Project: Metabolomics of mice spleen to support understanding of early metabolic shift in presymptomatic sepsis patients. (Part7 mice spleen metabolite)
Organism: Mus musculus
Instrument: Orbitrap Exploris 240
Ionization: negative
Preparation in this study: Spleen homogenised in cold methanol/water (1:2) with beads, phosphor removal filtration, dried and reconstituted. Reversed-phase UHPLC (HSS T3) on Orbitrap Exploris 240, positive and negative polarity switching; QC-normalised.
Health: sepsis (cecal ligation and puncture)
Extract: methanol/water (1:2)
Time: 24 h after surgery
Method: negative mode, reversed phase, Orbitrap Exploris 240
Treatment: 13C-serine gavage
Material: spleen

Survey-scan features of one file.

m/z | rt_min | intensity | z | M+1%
183.856 | 12.28 | 1.1e5 | - | -
241.914 | 12.28 | 9.7e4 | - | -
223.901 | 12.34 | 1.1e5 | - | -
464.164 | 12.41 | 7.1e4 | - | -
219.951 | 12.43 | 1.1e5 | - | -
223.902 | 12.48 | 1.4e5 | - | -
219.951 | 12.49 | 1.2e5 | - | -
175.962 | 12.51 | 6.9e4 | - | -
219.951 | 12.66 | 1.2e5 | - | -
462.879 | 12.67 | 7.5e4 | - | -
219.950 | 12.81 | 7.7e4 | - | -
219.951 | 12.98 | 1.2e5 | - | -
474.193 | 13.01 | 1.0e5 | - | -
454.135 | 13.02 | 1.8e5 | 1 | 22
464.164 | 13.02 | 1.6e5 | 1 | 21
102.934 | 13.04 | 9.1e4 | - | -
102.934 | 13.19 | 7.9e4 | - | -
223.901 | 13.21 | 1.4e5 | - | -
312.836 | 13.26 | 6.2e4 | - | -
219.951 | 13.28 | 1.3e5 | - | -
223.901 | 13.34 | 1.4e5 | - | -
102.934 | 13.36 | 8.6e4 | - | -
462.878 | 13.38 | 7.0e4 | - | -
212.911 | 13.43 | 1.2e5 | - | -
183.856 | 13.43 | 1.1e5 | - | -
200.859 | 13.43 | 1.0e5 | - | -
85.947 | 13.44 | 3.9e5 | - | -
219.951 | 13.46 | 1.3e5 | - | -
223.901 | 13.47 | 1.4e5 | - | -
200.859 | 13.60 | 1.4e5 | - | -
102.934 | 13.64 | 7.3e4 | - | -
133.907 | 13.69 | 2.0e5 | - | -
375.843 | 13.69 | 8.9e4 | - | -
212.921 | 13.72 | 7.3e4 | - | -
241.914 | 13.77 | 7.5e4 | - | -
219.950 | 13.78 | 9.5e4 | - | -
462.878 | 13.81 | 7.0e4 | - | -
175.962 | 13.82 | 6.7e4 | - | -
219.951 | 13.87 | 1.3e5 | - | -
462.878 | 13.91 | 6.4e4 | - | -
